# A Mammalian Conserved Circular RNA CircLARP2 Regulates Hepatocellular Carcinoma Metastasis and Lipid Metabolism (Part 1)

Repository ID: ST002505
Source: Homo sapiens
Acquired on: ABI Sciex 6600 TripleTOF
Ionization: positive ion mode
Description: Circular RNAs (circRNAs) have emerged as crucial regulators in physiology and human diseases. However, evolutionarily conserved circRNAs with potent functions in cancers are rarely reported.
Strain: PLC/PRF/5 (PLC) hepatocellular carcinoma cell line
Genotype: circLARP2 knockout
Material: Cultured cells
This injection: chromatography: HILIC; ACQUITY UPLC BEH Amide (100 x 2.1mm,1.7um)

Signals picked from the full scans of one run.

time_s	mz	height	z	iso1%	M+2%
76	419.275	1.9e6	1	28	-
77	434.383	6.4e6	-	-	-
77	304.284	4.8e6	-	-	-
80	664.459	2.5e6	-	-	-
81	368.312	2.6e7	1	17	-
81	284.294	1.9e7	1	19	-
81	412.338	1.5e7	1	24	-
81	328.320	3.9e6	-	-	-
81	290.283	2.4e6	-	-	-
81	336.229	1.9e6	-	-	-
82	280.263	1.9e7	1	21	-
82	320.255	1.1e7	1	30	-
82	296.257	5.9e6	1	20	-
82	343.331	5.5e6	-	-	-
82	263.236	3.0e6	-	-	-
82	341.315	2.7e6	-	-	-
82	620.435	2.4e6	-	-	-
83	369.347	2.1e6	-	-	-
83	217.866	2.1e6	-	-	-
83	318.240	5.2e6	-	-	-
83	286.273	3.4e6	-	-	-
83	390.108	2.8e6	-	-	-
83	268.263	2.6e6	-	-	-
83	576.409	2.2e6	-	-	-
84	468.307	7.8e6	1	21	-
84	324.286	5.9e6	-	-	-
84	530.346	4.3e6	-	-	-
84	445.255	3.4e6	1	41	-
84	507.270	2.8e6	-	-	-
84	532.383	2.2e6	-	-	-
84	279.231	2.1e6	-	-	-
84	523.244	1.7e6	-	-	-
85	301.140	1.2e7	1	19	-
85	272.294	4.7e6	1	19	-
85	200.200	3.8e6	-	-	-
85	485.289	3.2e6	-	-	-
85	324.216	2.5e6	-	-	-
85	342.167	2.0e6	-	-	-
86	568.338	2.5e7	1	30	7
86	279.158	2.2e7	1	18	-
86	398.325	2.1e7	1	28	-
86	209.080	3.4e6	-	-	-
86	590.320	2.0e6	-	-	-
86	385.273	1.6e6	-	-	-
87	494.323	2.2e7	-	-	-
88	237.138	9.6e6	1	19	-
89	358.979	1.2e7	1	11	60
89	516.305	2.4e6	-	-	-
89	548.274	2.3e6	-	-	-
89	251.980	2.1e6	-	-	-
90	526.292	1.2e7	1	28	-
90	495.326	5.8e6	1	18	-
90	554.286	1.8e6	1	26	-
92	452.312	1.7e6	1	26	-
93	520.339	8.4e6	1	29	6
93	544.338	8.0e6	1	32	7
93	495.257	8.0e6	1	34	-
93	532.354	7.8e6	1	37	-
93	570.354	5.8e6	1	34	6
93	332.330	5.7e6	1	26	-
93	511.251	3.4e6	1	40	-
93	634.451	3.1e6	1	38	11
93	678.477	2.9e6	1	36	14
93	314.341	2.6e6	1	23	-
93	722.503	1.8e6	1	41	15
93	273.090	1.8e6	1	21	-
93	425.213	1.7e6	1	26	-
94	502.292	6.2e6	1	26	5
94	298.273	5.2e6	1	21	-
94	386.325	5.1e6	1	27	-
94	398.362	4.2e6	1	31	-
94	482.323	2.2e6	-	-	-
95	284.294	3.8e6	-	-	-
98	354.336	1.2e7	1	25	3
98	343.331	4.9e6	1	23	-
98	280.263	4.5e6	1	23	-
98	590.425	3.0e6	-	-	-
98	546.399	3.0e6	1	32	-
98	528.308	1.8e6	1	30	-
98	424.341	1.7e6	1	24	-
98	263.236	1.5e6	1	20	-
102	508.339	5.8e6	1	26	7
102	440.370	5.5e6	1	26	-
102	462.414	4.0e6	1	25	-
102	412.341	2.7e6	1	24	-
102	688.519	2.5e6	1	34	-
102	357.260	2.4e6	1	15	-
102	624.386	2.1e6	1	33	34
102	332.315	2.0e6	1	16	17
102	732.545	1.9e6	1	43	-
102	502.373	1.9e6	1	33	-
102	384.394	1.8e6	-	-	-
102	668.412	1.5e6	1	42	-
103	300.289	1.6e7	1	20	3
103	281.294	1.3e7	-	-	-
103	466.328	8.1e6	1	23	-
103	546.354	4.5e6	1	33	-
103	252.268	2.5e6	1	22	-
103	264.268	2.0e6	1	24	-
103	288.921	2.0e6	-	-	-
